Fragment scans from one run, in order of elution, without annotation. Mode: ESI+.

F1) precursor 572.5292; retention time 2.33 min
 ProductMz  rel. int.
---------------------
  526.5090        100
  527.0015         42
  131.0021         16
  482.9904         14
  187.9999         13
  323.9750         10
  531.5181         10
  362.7862          9
  432.9261          9
  194.0346          8
  223.0468          8
  367.3550          8
  535.5096          8
  486.1628          8
  422.2758          8
  542.2590          8
  330.9911          8
  419.2076          8
  491.1049          8
  519.1788          8
  270.9147          7
  401.0786          7

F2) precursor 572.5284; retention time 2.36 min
 ProductMz  rel. int.
---------------------
  526.5078        100
  527.0048         31
  528.5082         12
  149.0096         11
  174.0661         10
  545.9575         10
  188.9242          9
  375.2911          9
  227.9302          8
  507.4933          8
  436.4035          8
  352.9273          7
  453.9450          7
  552.4537          7
  317.9355          7
  160.9983          7
  535.4992          7
  185.0330          7
  339.9805          7
  432.9098          7
  499.0997          7
  402.0661          6

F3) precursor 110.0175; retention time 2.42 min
 ProductMz  rel. int.
---------------------
   99.0085        100
   87.0025         98
   77.9986         85
   88.0055         72
  105.0121         60
   90.9478         53
   93.0189         53
   96.0081         43
   90.0058         38
   99.9437         37

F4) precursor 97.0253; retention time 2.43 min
 ProductMz  rel. int.
---------------------
   87.0010        100
   77.9904         27

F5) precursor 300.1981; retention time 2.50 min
 ProductMz  rel. int.
---------------------
  300.2017        100
  193.1400         30
  216.1196         23
  123.1155         21
  143.0934         18
  245.1451         16
  202.1023         14
  250.1535         13
   85.0605         13
  149.0123         11
  272.1691          8
  195.9724          8
  234.1817          8
  184.1198          7
  256.0973          7
  270.9447          7
  282.9452          7
  298.2035          7
  145.0562          7
  159.0654          7
  184.1346          7
  271.2338          7

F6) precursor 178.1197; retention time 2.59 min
 ProductMz  rel. int.
---------------------
  178.1211        100
  131.0002         25
  150.0149         13
  140.0269          6
  159.0192          5
   84.9561          5
  119.0482          5
  134.9937          4

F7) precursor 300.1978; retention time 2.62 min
 ProductMz  rel. int.
---------------------
  300.1997        100
  123.1137         32
  102.0884         23
  216.1244         19
  168.0563         18
  193.1399         14
  257.1730         14
  283.2677         14
  111.1145         13
  245.0980         12
  131.0811         12
  145.0498         12
  194.1441         11
  103.0762         11
  251.1479         11
  287.8888         10
  115.0395         10
  159.0681         10
  230.1366         10
  296.8828         10
  206.1465          9
  203.1090          9

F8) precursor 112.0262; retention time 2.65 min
 ProductMz  rel. int.
---------------------
  112.0260        100
   88.0220         14
   93.0202         13
   97.0074         10
   97.9880          8
   83.9811          7
   86.9643          7
  103.0193          7

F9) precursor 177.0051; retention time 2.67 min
 ProductMz  rel. int.
---------------------
  177.0067        100
  149.0105         90
  131.0035         80
  140.9575         62
  119.0497         58
   98.9706         57
  137.0175         48
  155.0256         47
  167.0182         47
  150.0119         38
  114.9836         37
  125.0151         37
  168.0275         35
  128.9539         32
   86.9693         23
  135.0204         18

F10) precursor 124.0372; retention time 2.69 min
 ProductMz  rel. int.
---------------------
  124.0369        100
  119.0169         15
  114.0295          9
  113.9578          7
  115.9635          4

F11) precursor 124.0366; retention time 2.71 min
 ProductMz  rel. int.
---------------------
  124.0378        100
  100.0218          8
   99.9442          7
   93.9902          6
  115.9603          5
   90.9476          5
   84.9520          4
  113.9591          3

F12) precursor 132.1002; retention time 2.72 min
 ProductMz  rel. int.
---------------------
  132.1005        100
   86.0920         39
  120.0232         13
  121.0310          8
  108.9528          8
  113.9523          7
  109.0156          7
  115.9592          7
  119.0176          6
  108.9846          5

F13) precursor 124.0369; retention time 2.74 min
 ProductMz  rel. int.
---------------------
  124.0368        100
  113.9604         15
   90.9458          7
  109.9425          7
  107.0641          5
  115.9701          4
  114.9628          4

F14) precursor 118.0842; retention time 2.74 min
 ProductMz  rel. int.
---------------------
  118.0833        100
   98.9736         18

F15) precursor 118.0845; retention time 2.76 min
 ProductMz  rel. int.
---------------------
  118.0835        100
   95.0114          8
   85.0049          7
  107.0144          7
  104.0174          7
   76.9203          6

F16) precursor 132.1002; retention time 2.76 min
 ProductMz  rel. int.
---------------------
   86.0938        100
  132.1010         70
  113.9591         20
  121.0195         12
  109.0256         11
   87.0964          8
  118.9811          7
  118.9054          6

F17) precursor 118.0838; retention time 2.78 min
 ProductMz  rel. int.
---------------------
  118.0842        100
  107.0240         13
  100.1094         10

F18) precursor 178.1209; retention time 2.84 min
 ProductMz  rel. int.
---------------------
  178.1206        100
  149.0083         65
  131.0035         20
  150.0165         15
   74.9276         14
  154.9910         13
  119.0456         12
  155.0250         12
  153.9754          9
  136.9291          7
  167.0209          5

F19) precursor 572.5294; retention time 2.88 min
 ProductMz  rel. int.
---------------------
  526.5048        100
  527.0118         65
  149.0119         25
  167.0233         24
  131.0047         19
  509.6746         17
   98.9784         14
  264.8328         14
  247.9333         14
  166.9755         13
  447.0756         13
  317.9364         12
  380.0653         12
  527.5195         12
  452.4932         12
  266.9246         11
  335.2180         11
  430.7586         11
  331.2116         10
  367.9324         10
  545.9529         10
  169.0498         10

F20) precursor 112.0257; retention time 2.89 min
 ProductMz  rel. int.
---------------------
  112.0265        100
   84.0147         20
   93.0177         14
   89.0012          8
  109.0265          7
  110.0151          6
   88.0162          5
  100.9470          5

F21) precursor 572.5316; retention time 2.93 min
 ProductMz  rel. int.
---------------------
  526.5110        100
  149.0105         28
  527.0027         16
  530.6185         13
  130.9957         12
  527.4966         10
  184.9569         10
  229.9170          9
  321.9188          9
  508.0842          9
  411.2442          9
  464.8732          9
  535.9836          8
  193.0390          7
  356.0310          7
  432.0396          7
  177.0073          7
  452.2335          7
  279.1949          7
  341.9521          7
  189.0001          7
  236.9834          6

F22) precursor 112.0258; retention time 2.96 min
 ProductMz  rel. int.
---------------------
  112.0256        100
   93.0155         26
   99.0164         17
  106.0106         10
   79.0134          9
   91.0140          9
  100.9415          8
   88.0234          7
  100.0084          7
  107.0094          7
   90.0152          7
  100.0274          6
   90.9445          4

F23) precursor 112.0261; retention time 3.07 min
 ProductMz  rel. int.
---------------------
  112.0261        100
   93.0187         29
   88.0207         17
   99.0182         12
   98.0073          8
  107.0235          7
  109.0164          7
   81.0079          7
  102.0237          7
   98.0658          6
   88.9397          5
   89.0852          3
   84.0078          3

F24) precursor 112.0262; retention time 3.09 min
 ProductMz  rel. int.
---------------------
  112.0265        100
   93.0183         20
   84.0138         15
   88.0015         15
   99.0188          8
   97.0117          8
  100.0088          7
   81.9559          6
   82.9807          5
   88.9479          4

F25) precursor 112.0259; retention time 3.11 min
 ProductMz  rel. int.
---------------------
  112.0261        100
   93.0183         54
   99.0164         37
   88.0217         12
   88.9505         11
   88.0018          9
   97.0086          9
   84.0139          8
   98.9822          6

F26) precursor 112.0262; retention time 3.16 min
 ProductMz  rel. int.
---------------------
  112.0263        100
   93.0185         21
   99.0151         15
  102.0062          8
  109.0155          8
  106.0266          7

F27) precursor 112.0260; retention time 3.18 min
 ProductMz  rel. int.
---------------------
  112.0263        100
   93.0188         66
   75.0078         36
  100.0169         19
   98.0164         14
  109.0208         12
  101.0105         11
   84.0136         11
  107.0218         10

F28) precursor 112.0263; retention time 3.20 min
 ProductMz  rel. int.
---------------------
  112.0251        100
   84.0125         33
   99.0167         21
   93.0167         17
  107.0214         17
  100.0170         12
  100.0276         10
   81.0074          7

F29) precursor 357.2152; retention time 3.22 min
 ProductMz  rel. int.
---------------------
  357.2195        100
  216.1227         38
  143.0927         32
  274.0065         21
  250.1558         20
  251.0492         19
  159.0649         18
  156.1063         17
  167.0199         16
  174.0069         16
  202.1027         15
  233.0700         15
  235.1699         14
  319.1422         14
  221.0950         13
  251.0050         13
  265.0164         13
  123.1171         13
  131.1001         12
  154.9369         12
  252.1633         12
  263.2424         12

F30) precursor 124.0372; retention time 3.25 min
 ProductMz  rel. int.
---------------------
  124.0381        100
  113.9622          8
  100.9415          6

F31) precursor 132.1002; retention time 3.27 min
 ProductMz  rel. int.
---------------------
  132.1006        100
   86.0940         76
  113.9616         28
   98.0123         14
  122.0176         12
  112.0256         11
  121.0322         10
  126.9984         10
   87.1001          9
   90.9018          9
  114.0808          9
  112.9884          8
  114.0413          6
  104.0056          5
  121.9644          5
  103.9907          4

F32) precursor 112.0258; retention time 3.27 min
 ProductMz  rel. int.
---------------------
  112.0252        100
   97.0073         11
   93.0165         11
   89.9875          9
   98.0123          9
   99.0187          7
  104.0146          7
  100.0140          7
  107.0189          7
   75.0398          7

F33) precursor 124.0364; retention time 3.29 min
 ProductMz  rel. int.
---------------------
  124.0366        100
  113.9651          8
  107.0271          5
   78.0312          5
  122.0155          4
   92.8865          3
   79.0506          3

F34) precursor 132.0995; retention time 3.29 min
 ProductMz  rel. int.
---------------------
  132.1003        100
   86.0922         73
  113.9590         16
   87.0981         13
  103.0537         10
  103.9703          8
  117.0150          8
   86.9729          7
   90.8987          5

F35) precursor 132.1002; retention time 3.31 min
 ProductMz  rel. int.
---------------------
  132.1000        100
   86.0927         53
  112.0283         28
  113.9637         12
   87.0923          8
   89.9597          6
  100.9871          6
  110.0691          6

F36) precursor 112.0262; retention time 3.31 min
 ProductMz  rel. int.
---------------------
  112.0256        100
   99.0158         24
   93.0173         15
  101.0083         12
   84.0139         10
   88.9537         10
  100.0094         10
   98.0147          8
  107.0234          6
  106.0265          4

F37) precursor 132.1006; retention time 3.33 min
 ProductMz  rel. int.
---------------------
  132.0995        100
   86.0922         32
  113.9613         16
  104.0075          9
   93.0180          9
  111.0095          6
  130.0306          6
   87.0968          6
  112.0241          5
  121.9652          5
  108.9052          4
  100.0369          4

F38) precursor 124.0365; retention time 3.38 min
 ProductMz  rel. int.
---------------------
  124.0362        100
   84.9599         18
   89.0140          8
   90.9420          7
  113.9627          7

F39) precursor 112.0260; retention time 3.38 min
 ProductMz  rel. int.
---------------------
  112.0248        100
   93.0167         23
   84.0126         20
   90.0114         17
   99.0196         16
   98.0091          8

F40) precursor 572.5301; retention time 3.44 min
 ProductMz  rel. int.
---------------------
  526.5078        100
  527.0079         25
  526.4658         18
  547.5137         13
  247.9286         12
  130.9989         11
  149.0144         11
  112.0800          9
  375.0350          9
  540.4991          8
  566.6070          7
  337.1974          7
   98.9797          7
  177.0079          7
  371.1031          6
  237.9418          6
  270.9537          6
  488.8218          6
  324.1378          6
  395.4868          6
  461.9350          6
  531.2995          6

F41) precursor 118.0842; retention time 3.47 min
 ProductMz  rel. int.
---------------------
  118.0844        100
  108.0087         12
   74.9498         11
  111.0141          9
  100.0251          7
  104.0158          7
   88.9131          6

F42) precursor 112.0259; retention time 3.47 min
 ProductMz  rel. int.
---------------------
  112.0253        100
   93.0180         25
   99.0190         21
   84.0136         18
  101.0146          9
   97.0248          8
   88.0209          7
   98.9479          7
  100.0049          6
   88.9474          5

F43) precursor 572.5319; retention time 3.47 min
 ProductMz  rel. int.
---------------------
  526.5041        100
  527.0167         19
  164.9871         11
  395.4816         10
  210.9786          8
  526.4314          8
  535.5289          7
  208.9291          7
  169.0211          6
  149.0126          6
  371.9582          6
  537.0184          6
  132.0015          6
  151.0055          6
  175.9818          6
  223.0469          6
  276.9415          6
  157.9852          5
  227.9228          5
  321.1783          5
  442.4827          5
  528.5146          5

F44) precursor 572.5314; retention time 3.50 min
 ProductMz  rel. int.
---------------------
  526.5011        100
  149.0123         38
  527.0113         34
  565.9673         18
   82.9816         13
  526.4546         10
  190.0411          9
  266.2675          9
  337.2061          9
  236.9631          8
  271.0144          8
  357.1364          8
  327.1235          8
  293.9341          8
  475.9805          8
  535.5057          8
  245.9398          7
  167.0228          7
  340.2291          7
  399.9700          7
  450.5014          7
  531.9390          7

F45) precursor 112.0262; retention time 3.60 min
 ProductMz  rel. int.
---------------------
  112.0261        100
   93.0212         16
   84.0128         14
  100.0092         11
   89.0096          9
  108.9547          6
   80.0049          6

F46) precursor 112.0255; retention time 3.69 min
 ProductMz  rel. int.
---------------------
  112.0264        100
   93.0187         34
   99.0189         31
   84.0160         13
  109.0317         11
   81.0074          9
  100.0286          8
  106.0269          8
   88.0188          7
   88.9507          7
  103.0213          7
  108.0242          7
   97.0766          3
   78.9333          3

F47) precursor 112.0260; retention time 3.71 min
 ProductMz  rel. int.
---------------------
  112.0267        100
   93.0184         23
   99.0189         20
  106.0242         14
   84.0103         13
   98.0127          9
   99.9847          9
   90.0122          8
   87.9995          6
   97.0089          6

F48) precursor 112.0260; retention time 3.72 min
 ProductMz  rel. int.
---------------------
  112.0259        100
   75.0063         26
   98.0127         24
   93.0178         18
   98.9839         16
   88.0019         13
  106.0257         12
   99.0007         11
   99.0158          8
  109.0280          8
   90.9460          7

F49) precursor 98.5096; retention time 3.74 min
 ProductMz  rel. int.
---------------------
   87.0006        100
   96.0062         29
   86.0016         28
   76.9657         13
   96.9977         10

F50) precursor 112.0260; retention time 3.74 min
 ProductMz  rel. int.
---------------------
  112.0272        100
   93.0167         39
   84.0121         26
   99.0128         18
   98.0057         15
   88.9996         13
  100.9398          9
   90.0121          8
   82.9758          5

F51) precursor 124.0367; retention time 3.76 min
 ProductMz  rel. int.
---------------------
  124.0367        100
  106.0728          4
  113.9627          3

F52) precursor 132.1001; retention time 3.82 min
 ProductMz  rel. int.
---------------------
  132.1009        100
   86.0935         87
  124.0293          8
  129.0687          6
   87.0974          5
  115.9415          4

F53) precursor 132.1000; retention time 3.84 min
 ProductMz  rel. int.
---------------------
  132.1003        100
   86.0928         94
  112.0268          7
  113.9581          5
  119.0203          5
   99.0169          4

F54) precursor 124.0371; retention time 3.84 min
 ProductMz  rel. int.
---------------------
  124.0379        100
  113.9563         21
  112.0248         10

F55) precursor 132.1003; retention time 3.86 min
 ProductMz  rel. int.
---------------------
   86.0937        100
  132.0988         49
  113.9603         16
   93.0200         11
   90.8974          9
   87.0964          8
  100.9896          5
  119.0188          4
   90.9738          4
   98.9723          4
  121.9646          4
  100.9382          3
  128.0405          3

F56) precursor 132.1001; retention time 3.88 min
 ProductMz  rel. int.
---------------------
  132.0996        100
   86.0945         70
  113.9606          8
  122.0184          4
   86.9727          3

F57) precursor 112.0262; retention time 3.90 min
 ProductMz  rel. int.
---------------------
  112.0256        100
   97.0064         25
  106.0248         23
   99.0153         22
   93.0176         21
  109.0196         21
   75.0416         14
   84.0096         11
   79.0141         10
   90.0115         10
   88.9527         10
  107.0217         10
   81.0077          9
  103.0202          9
   88.0199          9
   98.0145          8
  108.9567          7

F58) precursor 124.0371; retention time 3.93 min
 ProductMz  rel. int.
---------------------
  124.0369        100
   84.9565          7
   80.0467          5
  121.0281          4

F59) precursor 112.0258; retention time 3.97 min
 ProductMz  rel. int.
---------------------
  112.0258        100
   93.0166         21
   97.0254         19
   75.0069         15
   79.0182         13
   98.0116         12
  101.0072         11
   75.0431         11
  102.0230          9

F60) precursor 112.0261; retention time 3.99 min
 ProductMz  rel. int.
---------------------
  112.0265        100
   93.0177         20
  107.0128         14
   88.0238         14
   98.0183         13
   87.9953          9
   99.0191          9

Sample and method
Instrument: maXis
Method: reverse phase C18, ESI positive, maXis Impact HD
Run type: blank
Project: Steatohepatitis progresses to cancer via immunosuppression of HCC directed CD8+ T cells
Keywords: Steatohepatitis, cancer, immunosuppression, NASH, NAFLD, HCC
